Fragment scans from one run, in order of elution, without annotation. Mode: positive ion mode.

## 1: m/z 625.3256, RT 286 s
mzs = np.array([475.994, 477.989, 540.004, 541.007, 558.015, 622.028, 623.030])
intensities = np.array([5, 7, 15, 7, 6, 100, 37])

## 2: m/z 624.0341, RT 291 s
mzs = np.array([475.993, 477.988, 540.004, 558.016, 622.029])
intensities = np.array([4, 6, 13, 4, 100])

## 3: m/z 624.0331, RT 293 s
mzs = np.array([393.970, 477.989, 540.005, 558.014, 622.029, 624.030])
intensities = np.array([4, 5, 14, 4, 100, 3])

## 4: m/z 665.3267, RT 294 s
mzs = np.array([110.073, 120.079, 129.109, 157.060, 173.129, 177.100, 195.071, 201.125, 209.104, 229.149, 232.932, 260.139, 300.117, 330.156, 547.284, 556.285, 589.287, 622.026])
intensities = np.array([29, 49, 30, 31, 28, 66, 30, 41, 26, 26, 28, 26, 39, 26, 27, 25, 27, 100])

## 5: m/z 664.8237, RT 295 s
mzs = np.array([110.072, 120.080, 129.108, 177.100, 185.089, 201.123, 205.094, 213.158, 217.078, 228.136, 254.149, 260.143, 288.131, 318.125, 547.277, 609.660, 622.027, 655.850])
intensities = np.array([31, 34, 40, 88, 29, 36, 37, 26, 21, 24, 21, 21, 27, 35, 57, 21, 100, 23])

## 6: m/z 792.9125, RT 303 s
mzs = np.array([126.020, 148.002, 337.249, 338.255, 355.264, 462.264, 463.271, 480.276, 481.281, 498.286, 500.210, 501.212, 502.255, 518.223, 519.226, 520.266, 536.232, 538.280])
intensities = np.array([75, 27, 47, 27, 18, 65, 21, 100, 28, 17, 64, 17, 28, 54, 21, 17, 39, 37])

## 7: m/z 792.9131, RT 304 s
mzs = np.array([126.021, 337.250, 338.256, 355.264, 462.262, 463.269, 480.275, 481.278, 500.211, 501.215, 502.260, 518.221, 519.221, 520.265, 536.229, 537.236, 538.275, 539.280])
intensities = np.array([48, 42, 22, 25, 68, 20, 100, 34, 84, 20, 14, 51, 22, 20, 47, 20, 35, 17])

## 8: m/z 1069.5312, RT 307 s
mzs = np.array([480.276, 500.212, 501.213, 518.222, 519.222, 536.232, 538.272, 661.246, 767.369, 812.384, 979.482, 980.481, 981.476, 997.488, 998.485, 999.487, 1015.495, 1016.507])
intensities = np.array([36, 46, 19, 41, 33, 29, 43, 15, 17, 16, 46, 25, 15, 100, 49, 33, 31, 16])

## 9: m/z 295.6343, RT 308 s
mzs = np.array([107.082, 133.066, 145.100, 159.112, 163.967, 164.972, 169.104, 179.042, 181.822, 181.978, 182.965, 191.152, 199.988, 204.972, 215.179, 217.974, 218.001, 248.095])
intensities = np.array([11, 12, 18, 17, 78, 12, 17, 12, 10, 100, 12, 10, 35, 12, 11, 20, 11, 11])

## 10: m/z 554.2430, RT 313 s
mzs = np.array([148.005, 215.137, 268.194, 500.208, 518.225, 519.232, 520.219, 527.211, 527.244, 534.214, 535.222, 536.233, 537.237, 538.230, 545.731, 552.227, 552.719, 554.243])
intensities = np.array([3, 2, 2, 5, 8, 3, 3, 3, 2, 7, 2, 27, 11, 4, 3, 41, 2, 100])

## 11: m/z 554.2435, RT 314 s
mzs = np.array([126.022, 185.162, 462.261, 480.272, 500.215, 518.225, 520.216, 534.220, 535.224, 535.731, 536.233, 537.237, 538.233, 540.232, 544.235, 552.228, 552.738, 554.244])
intensities = np.array([3, 3, 7, 3, 5, 10, 6, 7, 4, 4, 31, 10, 3, 3, 3, 53, 3, 100])

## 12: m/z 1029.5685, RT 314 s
mzs = np.array([126.022, 335.238, 337.249, 353.245, 460.249, 462.265, 463.268, 478.261, 479.264, 480.277, 481.277, 482.276, 496.271, 497.276, 498.277, 514.282, 515.286, 516.293])
intensities = np.array([17, 8, 9, 8, 17, 39, 9, 35, 9, 100, 22, 6, 77, 22, 20, 25, 9, 7])

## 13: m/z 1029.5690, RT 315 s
mzs = np.array([126.021, 335.235, 337.250, 353.246, 460.248, 461.249, 462.265, 463.266, 478.259, 479.265, 480.276, 481.279, 482.277, 496.270, 497.276, 498.282, 514.282, 515.286])
intensities = np.array([16, 9, 8, 7, 17, 7, 38, 8, 32, 11, 100, 23, 8, 69, 23, 19, 24, 13])

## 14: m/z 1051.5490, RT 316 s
mzs = np.array([148.003, 411.253, 462.261, 480.281, 481.280, 496.271, 497.269, 502.273, 518.249, 519.250, 520.263, 536.262, 537.269, 538.275, 539.278, 540.278, 558.251, 1013.477])
intensities = np.array([10, 17, 8, 19, 15, 13, 7, 11, 20, 8, 9, 100, 26, 68, 21, 9, 11, 8])

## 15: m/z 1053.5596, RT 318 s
mzs = np.array([148.003, 335.228, 478.260, 480.282, 482.271, 496.271, 502.258, 518.249, 519.263, 520.274, 521.268, 534.219, 536.263, 537.267, 538.277, 539.283, 540.278, 909.508])
intensities = np.array([14, 11, 10, 12, 11, 23, 10, 36, 15, 22, 21, 11, 71, 21, 100, 32, 21, 11])

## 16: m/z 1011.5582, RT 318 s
mzs = np.array([126.019, 335.232, 337.252, 353.250, 355.255, 371.267, 460.252, 461.260, 462.263, 478.262, 479.260, 480.275, 481.276, 496.271, 497.276, 498.278, 886.543, 887.542])
intensities = np.array([30, 10, 8, 10, 13, 7, 15, 11, 22, 40, 9, 36, 17, 100, 36, 11, 13, 8])

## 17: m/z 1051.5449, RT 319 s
mzs = np.array([338.263, 411.247, 480.268, 484.261, 497.277, 498.268, 502.260, 517.201, 518.251, 520.267, 521.273, 536.265, 537.264, 538.276, 539.291, 540.278, 1014.481, 1029.488])
intensities = np.array([16, 12, 27, 18, 13, 12, 26, 12, 51, 25, 13, 86, 30, 100, 31, 13, 14, 14])

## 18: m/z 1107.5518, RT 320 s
mzs = np.array([145.047, 159.032, 163.059, 177.036, 177.165, 231.177, 303.231, 409.339, 421.343, 439.359, 440.358, 457.372, 462.259, 496.261, 538.289, 593.322, 597.385, 598.401])
intensities = np.array([22, 23, 24, 22, 20, 17, 17, 24, 83, 100, 50, 33, 25, 18, 18, 20, 20, 19])

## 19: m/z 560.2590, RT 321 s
mzs = np.array([129.100, 147.111, 211.146, 213.124, 335.241, 446.710, 504.209, 506.237, 520.237, 522.222, 536.233, 538.234, 539.225, 540.235, 541.240, 552.217, 558.244, 560.260])
intensities = np.array([14, 14, 11, 11, 15, 10, 10, 12, 19, 10, 10, 14, 10, 27, 11, 11, 83, 100])

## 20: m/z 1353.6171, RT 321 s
mzs = np.array([127.039, 141.020, 163.057, 169.049, 187.058, 229.071, 247.080, 248.084, 421.348, 423.350, 439.362, 457.368, 458.374, 459.374, 538.267, 597.367, 1097.010, 1099.530])
intensities = np.array([19, 14, 30, 17, 48, 21, 100, 21, 31, 13, 37, 26, 13, 13, 15, 13, 13, 15])

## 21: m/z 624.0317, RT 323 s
mzs = np.array([475.991, 477.988, 540.005, 558.015, 622.028, 624.031])
intensities = np.array([3, 5, 12, 4, 100, 3])

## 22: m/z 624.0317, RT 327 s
mzs = np.array([477.988, 540.005, 558.015, 622.029])
intensities = np.array([5, 12, 4, 100])

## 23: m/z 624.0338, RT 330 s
mzs = np.array([477.987, 540.006, 558.016, 622.029])
intensities = np.array([4, 14, 6, 100])

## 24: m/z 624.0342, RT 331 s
mzs = np.array([477.989, 540.004, 558.014, 622.029])
intensities = np.array([5, 12, 4, 100])

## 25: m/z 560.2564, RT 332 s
mzs = np.array([120.078, 129.101, 138.027, 227.119, 333.216, 398.020, 410.311, 477.979, 483.718, 488.694, 522.223, 524.231, 530.215, 540.246, 552.224, 553.235, 558.244, 560.262])
intensities = np.array([12, 13, 8, 9, 12, 9, 9, 8, 10, 8, 9, 15, 9, 12, 12, 10, 48, 100])

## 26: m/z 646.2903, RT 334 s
mzs = np.array([120.075, 198.088, 240.139, 323.124, 335.231, 426.714, 438.132, 518.202, 552.235, 553.231, 554.244, 555.251, 556.243, 570.248, 572.256, 573.257, 574.259, 644.015])
intensities = np.array([7, 6, 8, 6, 8, 6, 7, 6, 13, 8, 100, 35, 9, 11, 34, 14, 7, 16])

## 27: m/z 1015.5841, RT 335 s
mzs = np.array([319.248, 337.250, 338.258, 462.265, 463.267, 464.276, 465.279, 480.274, 481.278, 482.280, 496.275, 498.285, 499.289, 500.296, 516.298, 517.294, 659.264])
intensities = np.array([4, 16, 5, 100, 29, 20, 4, 54, 11, 7, 3, 29, 11, 3, 7, 4, 4])

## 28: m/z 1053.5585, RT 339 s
mzs = np.array([337.252, 462.265, 463.268, 464.264, 480.275, 481.278, 498.286, 499.288, 502.254, 520.269, 521.271, 538.280, 539.282, 540.280, 560.260, 1033.503, 1051.507, 1053.573])
intensities = np.array([15, 74, 17, 8, 24, 12, 15, 10, 10, 26, 10, 100, 32, 10, 8, 8, 8, 9])

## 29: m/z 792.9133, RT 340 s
mzs = np.array([126.021, 337.251, 338.256, 462.264, 463.267, 464.266, 480.276, 481.280, 498.286, 499.293, 500.213, 501.214, 518.218, 520.269, 538.275, 554.242, 555.247, 560.259])
intensities = np.array([8, 26, 8, 100, 28, 11, 22, 9, 9, 7, 37, 12, 7, 12, 22, 10, 9, 11])

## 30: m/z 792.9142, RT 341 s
mzs = np.array([208.060, 227.144, 319.240, 337.250, 338.253, 462.263, 463.268, 464.273, 480.274, 498.288, 500.213, 501.213, 502.252, 518.219, 520.267, 538.281, 554.246, 560.262])
intensities = np.array([9, 12, 12, 36, 9, 100, 32, 16, 27, 15, 37, 14, 13, 14, 13, 25, 22, 10])

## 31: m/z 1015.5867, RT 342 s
mzs = np.array([208.067, 209.125, 227.143, 319.241, 337.247, 338.253, 462.264, 463.268, 464.272, 480.276, 481.279, 482.272, 498.285, 499.290, 516.295, 517.301, 538.272, 1015.596])
intensities = np.array([4, 5, 6, 5, 18, 6, 100, 33, 16, 34, 12, 4, 26, 6, 15, 5, 4, 4])

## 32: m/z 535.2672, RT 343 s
mzs = np.array([126.021, 148.003, 208.062, 227.141, 319.239, 337.250, 338.255, 395.252, 413.264, 462.265, 463.267, 464.266, 484.244, 500.211, 501.217, 502.257, 518.221, 520.265])
intensities = np.array([21, 62, 11, 14, 22, 50, 15, 29, 32, 100, 30, 15, 47, 40, 14, 39, 20, 31])

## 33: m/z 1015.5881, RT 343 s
mzs = np.array([126.022, 213.159, 320.241, 337.251, 338.250, 462.264, 463.269, 464.269, 464.341, 480.277, 481.276, 482.275, 483.283, 497.270, 498.284, 499.286, 500.283, 516.294])
intensities = np.array([5, 5, 8, 24, 11, 100, 34, 28, 5, 68, 9, 11, 5, 6, 29, 11, 6, 11])

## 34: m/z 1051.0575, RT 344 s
mzs = np.array([337.252, 413.264, 462.265, 463.270, 464.264, 480.277, 481.280, 498.287, 499.284, 500.216, 502.255, 517.300, 520.266, 521.264, 538.279, 539.278, 554.242, 1033.514])
intensities = np.array([14, 20, 83, 23, 18, 35, 11, 37, 10, 10, 13, 9, 32, 8, 100, 21, 8, 9])

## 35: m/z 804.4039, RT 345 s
mzs = np.array([210.131, 319.238, 337.250, 338.255, 462.264, 463.267, 464.263, 480.273, 481.279, 498.291, 500.212, 518.182, 520.169, 520.272, 521.279, 536.190, 538.281, 560.261])
intensities = np.array([10, 12, 33, 17, 100, 29, 16, 35, 14, 11, 16, 15, 11, 12, 11, 10, 17, 17])

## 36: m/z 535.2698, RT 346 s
mzs = np.array([126.021, 148.003, 199.145, 208.061, 227.140, 319.238, 337.252, 338.254, 395.255, 413.265, 462.263, 463.269, 464.267, 484.246, 500.211, 502.257, 518.223, 520.267])
intensities = np.array([24, 92, 15, 20, 18, 22, 53, 16, 41, 46, 100, 37, 16, 58, 47, 46, 24, 25])

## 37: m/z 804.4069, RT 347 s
mzs = np.array([126.023, 209.134, 319.236, 337.249, 338.252, 395.248, 462.262, 463.268, 464.268, 480.279, 485.254, 500.209, 518.188, 520.263, 536.196, 538.272, 554.231, 560.257])
intensities = np.array([14, 11, 13, 59, 11, 12, 100, 31, 18, 27, 12, 21, 13, 26, 11, 19, 22, 20])

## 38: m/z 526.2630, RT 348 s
mzs = np.array([126.021, 148.003, 159.113, 225.169, 228.148, 319.243, 337.250, 339.265, 396.259, 413.262, 462.268, 463.272, 464.273, 474.239, 484.243, 502.254, 520.265, 522.260])
intensities = np.array([55, 70, 41, 24, 32, 49, 64, 36, 25, 61, 100, 36, 25, 53, 94, 47, 37, 29])

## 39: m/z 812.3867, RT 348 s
mzs = np.array([462.263, 463.269, 480.271, 484.246, 500.209, 501.210, 516.196, 518.212, 520.268, 536.229, 538.281, 551.196, 554.240, 555.249, 731.838, 739.856, 748.857, 757.856])
intensities = np.array([100, 21, 38, 19, 77, 19, 32, 30, 27, 44, 55, 26, 59, 20, 24, 57, 30, 21])

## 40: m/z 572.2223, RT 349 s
mzs = np.array([133.101, 355.265, 462.267, 500.175, 514.164, 516.185, 517.187, 518.173, 534.194, 535.199, 536.191, 536.228, 552.210, 553.207, 554.242, 555.247, 570.209, 572.219])
intensities = np.array([12, 9, 10, 13, 11, 71, 28, 22, 43, 16, 24, 14, 12, 17, 100, 23, 21, 15])

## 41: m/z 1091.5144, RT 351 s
mzs = np.array([462.264, 463.276, 480.260, 518.178, 521.179, 536.195, 538.289, 554.243, 560.258, 560.338, 562.297, 790.382, 1054.488, 1088.501, 1089.034, 1089.494, 1091.508, 1091.529])
intensities = np.array([34, 24, 22, 28, 41, 31, 26, 55, 62, 21, 29, 21, 24, 25, 23, 35, 81, 100])

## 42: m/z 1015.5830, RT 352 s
mzs = np.array([316.133, 319.236, 337.251, 355.258, 462.267, 463.268, 464.271, 465.286, 466.186, 480.277, 481.281, 482.277, 498.288, 499.293, 500.291, 516.297, 517.298, 538.276])
intensities = np.array([7, 7, 12, 6, 100, 29, 14, 6, 5, 62, 11, 17, 28, 18, 6, 10, 6, 5])

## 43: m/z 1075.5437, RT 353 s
mzs = np.array([462.267, 463.274, 480.285, 501.214, 502.253, 520.278, 538.272, 539.285, 540.287, 554.248, 556.232, 560.262, 561.264, 982.488, 1037.511, 1053.514, 1055.578, 1075.543])
intensities = np.array([35, 22, 21, 25, 26, 20, 43, 20, 16, 20, 19, 100, 38, 17, 17, 16, 19, 31])

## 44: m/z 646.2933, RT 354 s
mzs = np.array([110.067, 196.143, 199.153, 211.144, 420.180, 536.336, 554.244, 555.247, 556.242, 557.256, 558.236, 560.258, 572.257, 573.289, 574.262, 574.305, 589.123, 644.014])
intensities = np.array([4, 5, 5, 5, 4, 5, 100, 43, 12, 4, 8, 5, 15, 4, 4, 4, 4, 10])

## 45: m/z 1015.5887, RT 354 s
mzs = np.array([200.109, 211.116, 227.142, 337.253, 339.264, 462.267, 463.272, 464.279, 465.276, 480.276, 481.281, 482.276, 498.285, 499.289, 506.221, 516.295, 554.251, 1015.599])
intensities = np.array([10, 12, 10, 35, 9, 100, 41, 30, 16, 69, 19, 11, 39, 14, 9, 24, 13, 7])

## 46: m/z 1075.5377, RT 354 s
mzs = np.array([337.253, 462.264, 480.271, 502.233, 517.293, 520.272, 538.274, 539.280, 554.251, 560.259, 561.261, 562.263, 562.340, 1053.509, 1055.512, 1073.499, 1075.534, 1075.545])
intensities = np.array([22, 38, 20, 20, 22, 28, 47, 23, 28, 100, 74, 25, 21, 21, 21, 24, 44, 28])

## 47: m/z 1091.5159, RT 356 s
mzs = np.array([342.098, 387.192, 462.271, 463.263, 502.243, 520.192, 536.198, 537.199, 554.246, 555.235, 560.262, 561.259, 842.684, 1052.493, 1075.532, 1089.475, 1089.524, 1091.515])
intensities = np.array([15, 17, 23, 26, 15, 17, 25, 19, 23, 16, 50, 21, 15, 15, 26, 22, 18, 100])

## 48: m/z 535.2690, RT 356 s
mzs = np.array([126.022, 148.003, 159.118, 319.244, 337.252, 338.255, 395.257, 413.267, 462.264, 463.267, 464.268, 484.246, 500.211, 501.218, 502.258, 518.221, 520.266, 533.267])
intensities = np.array([16, 100, 13, 13, 30, 13, 29, 42, 71, 20, 12, 70, 20, 12, 45, 21, 25, 18])

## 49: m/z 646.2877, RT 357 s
mzs = np.array([350.889, 444.051, 463.271, 509.748, 536.241, 552.227, 554.244, 554.922, 555.246, 556.249, 558.249, 560.268, 564.745, 572.263, 573.270, 574.261, 583.228, 644.005])
intensities = np.array([4, 3, 5, 4, 6, 4, 100, 3, 34, 11, 4, 8, 3, 12, 14, 3, 4, 12])

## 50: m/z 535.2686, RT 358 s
mzs = np.array([126.021, 148.002, 159.114, 209.129, 227.140, 319.243, 337.250, 359.234, 395.253, 411.250, 413.265, 462.264, 463.268, 484.243, 500.215, 502.257, 518.226, 520.265])
intensities = np.array([14, 100, 11, 9, 14, 10, 32, 9, 37, 10, 31, 42, 13, 49, 16, 36, 20, 34])

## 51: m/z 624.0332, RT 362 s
mzs = np.array([393.970, 455.988, 477.991, 540.006, 558.015, 622.029])
intensities = np.array([4, 3, 5, 10, 4, 100])

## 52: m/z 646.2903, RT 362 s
mzs = np.array([102.056, 114.028, 132.079, 161.130, 270.105, 462.265, 463.255, 538.242, 554.244, 555.246, 556.241, 557.252, 560.268, 567.216, 572.251, 612.740, 638.208, 644.012])
intensities = np.array([4, 4, 4, 6, 4, 6, 4, 4, 100, 25, 10, 5, 4, 5, 15, 4, 4, 11])

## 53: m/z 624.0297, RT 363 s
mzs = np.array([393.972, 477.988, 540.006, 558.015, 622.029])
intensities = np.array([3, 5, 12, 4, 100])

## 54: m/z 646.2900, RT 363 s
mzs = np.array([129.099, 134.116, 156.079, 462.265, 501.202, 536.220, 552.217, 554.245, 554.403, 555.250, 556.238, 557.243, 572.251, 573.221, 573.258, 582.807, 618.334, 644.007])
intensities = np.array([11, 5, 7, 6, 5, 15, 9, 100, 5, 32, 16, 7, 16, 4, 5, 5, 5, 11])

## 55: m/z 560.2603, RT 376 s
mzs = np.array([155.110, 159.113, 319.237, 337.248, 416.194, 430.169, 450.183, 504.218, 506.232, 507.241, 508.244, 512.714, 522.237, 524.240, 554.240, 555.246, 558.241, 560.260])
intensities = np.array([11, 17, 21, 25, 15, 14, 13, 19, 39, 12, 19, 14, 15, 42, 14, 13, 49, 100])

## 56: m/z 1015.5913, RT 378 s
mzs = np.array([136.077, 216.133, 227.143, 279.137, 319.239, 337.250, 462.266, 463.274, 464.273, 480.280, 481.273, 498.285, 499.293, 500.160, 500.295, 504.281, 516.298, 554.248])
intensities = np.array([13, 12, 15, 9, 11, 35, 100, 37, 24, 61, 13, 33, 11, 9, 11, 12, 17, 15])

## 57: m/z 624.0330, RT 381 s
mzs = np.array([477.987, 540.005, 558.017, 622.029])
intensities = np.array([5, 13, 3, 100])

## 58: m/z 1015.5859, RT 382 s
mzs = np.array([126.026, 319.232, 337.252, 338.251, 462.265, 463.268, 464.280, 465.282, 480.277, 481.281, 482.282, 498.286, 499.296, 516.293, 517.304, 520.276, 554.250, 887.383])
intensities = np.array([12, 17, 16, 14, 100, 32, 33, 12, 52, 23, 9, 29, 10, 16, 11, 8, 9, 7])

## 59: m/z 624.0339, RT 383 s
mzs = np.array([477.987, 540.006, 558.017, 622.029])
intensities = np.array([6, 13, 5, 100])

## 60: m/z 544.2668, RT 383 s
mzs = np.array([207.998, 233.188, 251.176, 505.255, 506.236, 507.238, 508.243, 517.180, 520.246, 522.271, 524.244, 526.257, 527.245, 536.238, 538.253, 539.250, 542.254, 544.265])
intensities = np.array([15, 14, 14, 9, 12, 11, 25, 10, 10, 9, 11, 25, 9, 12, 20, 21, 30, 100])

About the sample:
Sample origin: Mus musculus
Acquired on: maXis
Preparation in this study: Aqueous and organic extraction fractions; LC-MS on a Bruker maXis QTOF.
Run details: extract: aqueous
Project: Mouse dataset
Accession: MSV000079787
